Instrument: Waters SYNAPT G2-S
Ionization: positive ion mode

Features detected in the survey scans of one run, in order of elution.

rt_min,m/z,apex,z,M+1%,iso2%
7.44,117.999,4.9e2,-,-,-
7.44,441.303,3.8e2,-,-,-
7.44,140.965,3.4e2,-,-,-
7.44,231.058,3.2e2,-,-,-
7.44,429.104,6.8e2,1,26,-
7.44,280.130,4.0e2,-,-,-
7.49,238.019,3.5e2,-,-,-
7.49,511.068,3.4e2,-,-,-
7.49,300.277,3.2e2,-,-,-
7.51,276.278,5.0e2,-,-,-
7.51,382.133,3.8e2,-,-,-
7.54,281.144,4.6e2,-,-,-
7.55,411.094,5.5e2,1,33,-
7.55,293.041,3.9e2,-,-,-
7.55,332.152,5.6e2,-,-,-
7.55,351.098,3.9e2,-,-,-
7.55,298.168,6.9e2,-,-,-
7.55,257.239,4.2e2,-,-,-
7.56,238.017,4.5e2,-,-,-
7.56,389.203,3.7e2,-,-,-
7.56,333.323,4.6e2,-,-,-
7.56,131.050,4.4e2,-,-,-
7.56,233.096,3.3e2,-,-,-
7.57,111.025,3.6e2,-,-,-
7.57,443.119,3.4e2,-,-,-
7.58,298.260,3.5e2,-,-,-
7.58,251.069,6.3e2,-,-,-
7.58,137.005,4.5e2,-,-,-
7.58,341.208,3.7e2,-,-,-
7.58,550.603,3.4e2,-,-,-
7.58,136.008,4.7e2,-,-,-
7.59,348.184,4.4e2,-,-,-
7.59,178.056,3.2e2,-,-,-
7.60,383.128,3.6e2,-,-,-
7.60,251.066,6.8e2,-,-,-
7.60,389.206,4.1e2,-,-,-
7.60,246.072,3.4e2,-,-,-
7.61,134.025,6.9e2,-,-,-
7.61,118.001,4.0e2,-,-,-
7.61,205.029,3.5e2,-,-,-
7.64,237.057,6.4e2,-,-,-
7.64,281.144,3.9e2,-,-,-
7.64,194.974,4.0e2,-,-,-
7.64,360.348,3.5e2,-,-,-
7.65,240.224,4.9e2,-,-,-
7.65,280.129,3.4e2,-,-,-
7.65,121.030,5.8e2,-,-,-
7.65,238.018,5.7e2,-,-,-
7.65,411.095,5.5e2,1,30,-
7.65,142.035,3.8e2,-,-,-
7.66,150.026,5.1e2,-,-,-
7.66,233.077,4.5e2,-,-,-
7.66,132.015,7.2e2,-,-,-
7.66,130.131,6.7e2,-,-,-
7.68,363.191,3.6e2,-,-,-
7.74,263.055,5.2e2,-,-,-
7.74,295.122,3.4e2,-,-,-
7.75,681.548,3.3e2,-,-,-
7.75,132.014,5.4e2,-,-,-
7.75,120.010,4.4e2,-,-,-
7.75,667.528,3.3e2,-,-,-
7.75,111.091,3.4e2,-,-,-
7.76,158.036,4.6e2,-,-,-
7.76,106.978,3.8e2,-,-,-
7.76,313.025,5.6e2,-,-,-
7.76,269.042,3.5e2,-,-,-
7.76,246.109,3.3e2,-,-,-
7.77,317.076,6.0e2,-,-,-
7.77,324.183,5.8e2,-,-,-
7.77,377.208,5.5e2,1,33,-
7.77,332.152,6.9e2,-,-,-
7.77,161.049,5.5e2,-,-,-
7.77,265.042,4.6e2,-,-,-
7.78,117.999,5.0e2,-,-,-
7.78,365.181,4.8e2,-,-,-
7.78,219.080,5.5e2,-,-,-
7.78,511.071,5.1e2,-,-,-
7.78,151.021,4.1e2,-,-,-
7.81,133.011,3.9e2,-,-,-
7.81,148.039,3.7e2,-,-,-
7.81,246.071,3.3e2,-,-,-
7.81,233.241,3.4e2,-,-,-
7.81,691.564,3.3e2,-,-,-
7.81,178.055,4.3e2,-,-,-
7.81,381.203,3.5e2,-,-,-
7.82,263.054,5.2e2,-,-,-
7.82,173.172,4.4e2,-,-,-
7.82,363.297,3.9e2,-,-,-
7.82,212.181,5.6e2,-,-,-
7.82,118.002,3.4e2,-,-,-
7.83,654.215,3.5e2,-,-,-
7.85,134.031,3.6e2,-,-,-
7.88,108.994,6.5e2,-,-,-
7.88,313.027,5.5e2,-,-,-
7.88,161.048,4.9e2,-,-,-
7.88,132.017,4.3e2,-,-,-
7.89,161.023,5.9e2,-,-,-
7.89,382.126,5.1e2,-,-,-
7.89,447.113,4.2e2,-,-,-
7.89,363.191,3.6e2,-,-,-
7.90,254.105,4.2e2,-,-,-
7.90,337.090,6.1e2,-,-,-
7.90,341.209,3.6e2,-,-,-
7.90,691.560,3.5e2,-,-,-
7.90,424.347,3.2e2,-,-,-
7.90,205.030,3.2e2,-,-,-
7.90,281.236,3.2e2,-,-,-
7.90,133.012,3.9e2,-,-,-
7.90,255.027,3.5e2,-,-,-
7.91,127.018,5.0e2,-,-,-
7.91,300.277,3.7e2,-,-,-
7.94,233.239,5.4e2,-,-,-
7.94,238.017,4.6e2,-,-,-
7.98,348.182,4.2e2,-,-,-
7.98,293.040,4.1e2,-,-,-
7.98,251.067,5.2e2,-,-,-
7.98,89.005,4.3e2,-,-,-
7.98,193.064,4.0e2,-,-,-
7.98,263.056,3.9e2,-,-,-
7.98,217.044,6.6e2,-,-,-
7.99,117.035,4.8e2,-,-,-
7.99,298.261,3.3e2,-,-,-
7.99,192.073,3.7e2,-,-,-
7.99,298.167,6.3e2,-,-,-
7.99,333.322,4.8e2,-,-,-
7.99,161.023,4.7e2,-,-,-
7.99,395.050,3.8e2,-,-,-
7.99,193.067,3.8e2,-,-,-
7.99,407.214,3.6e2,-,-,-
8.00,354.155,4.4e2,-,-,-
8.02,691.574,3.5e2,-,-,-
8.04,280.133,4.6e2,-,-,-
8.05,361.080,3.3e2,-,-,-
8.05,300.277,3.5e2,-,-,-
8.06,194.972,7.0e2,-,-,-
8.06,332.151,6.2e2,-,-,-
8.06,114.005,3.4e2,-,-,-
8.06,134.031,3.3e2,-,-,-
8.06,351.099,5.5e2,-,-,-
8.06,264.100,4.2e2,-,-,-
8.06,511.069,3.7e2,-,-,-
8.06,365.202,3.3e2,-,-,-
8.06,120.014,5.0e2,-,-,-
8.06,131.050,4.3e2,-,-,-
8.07,363.192,4.9e2,-,-,-
8.08,118.000,6.9e2,-,-,-
8.08,132.016,6.6e2,-,-,-
8.08,255.222,3.5e2,-,-,-
8.09,123.009,3.3e2,-,-,-
8.09,382.126,4.8e2,-,-,-
8.09,154.979,3.5e2,-,-,-
8.10,351.102,5.3e2,-,-,-
8.10,251.034,3.7e2,-,-,-
8.10,121.030,3.6e2,-,-,-
8.10,179.051,3.4e2,-,-,-
8.10,429.104,6.6e2,-,-,-
8.10,127.019,6.0e2,-,-,-
8.10,137.005,5.8e2,-,-,-
8.11,281.142,5.8e2,-,-,-
8.11,150.027,5.6e2,-,-,-
8.11,363.193,3.5e2,-,-,-
8.11,256.104,3.5e2,-,-,-
8.11,351.097,5.9e2,1,24,-
8.11,280.129,4.8e2,-,-,-
8.11,156.958,4.6e2,-,-,-
8.11,293.079,4.2e2,-,-,-
8.11,221.075,6.5e2,-,-,-
8.11,284.322,3.4e2,-,-,-
8.12,331.230,3.5e2,-,-,-
8.22,417.052,6.6e2,1,37,-
8.22,140.963,4.2e2,-,-,-
8.22,79.984,3.8e2,-,-,-
8.22,348.181,4.3e2,-,-,-
8.23,136.008,6.3e2,-,-,-
8.23,161.048,5.4e2,-,-,-
8.23,230.098,5.3e2,-,-,-
8.23,335.170,3.9e2,-,-,-
8.24,217.044,5.2e2,-,-,-
8.24,665.553,3.9e2,-,-,-
8.24,550.605,3.3e2,-,-,-
8.24,417.049,6.5e2,-,-,-
8.24,233.238,5.4e2,-,-,-
8.24,363.194,5.2e2,-,-,-
8.24,238.104,3.7e2,-,-,-
8.24,154.131,3.2e2,-,-,-
8.25,252.108,6.8e2,-,-,-
8.25,382.125,4.9e2,-,-,-
8.26,131.050,5.0e2,-,-,-
8.26,321.154,3.6e2,-,-,-
8.26,447.113,3.3e2,-,-,-
8.26,87.026,3.2e2,-,-,-
8.26,118.002,4.7e2,-,-,-
8.26,361.177,3.3e2,-,-,-
8.26,136.013,4.2e2,-,-,-
8.26,442.160,4.0e2,-,-,-
8.26,384.248,3.3e2,-,-,-
8.27,117.999,5.9e2,-,-,-
8.27,295.122,5.2e2,-,-,-
8.27,111.025,4.5e2,-,-,-
8.27,120.011,4.4e2,-,-,-
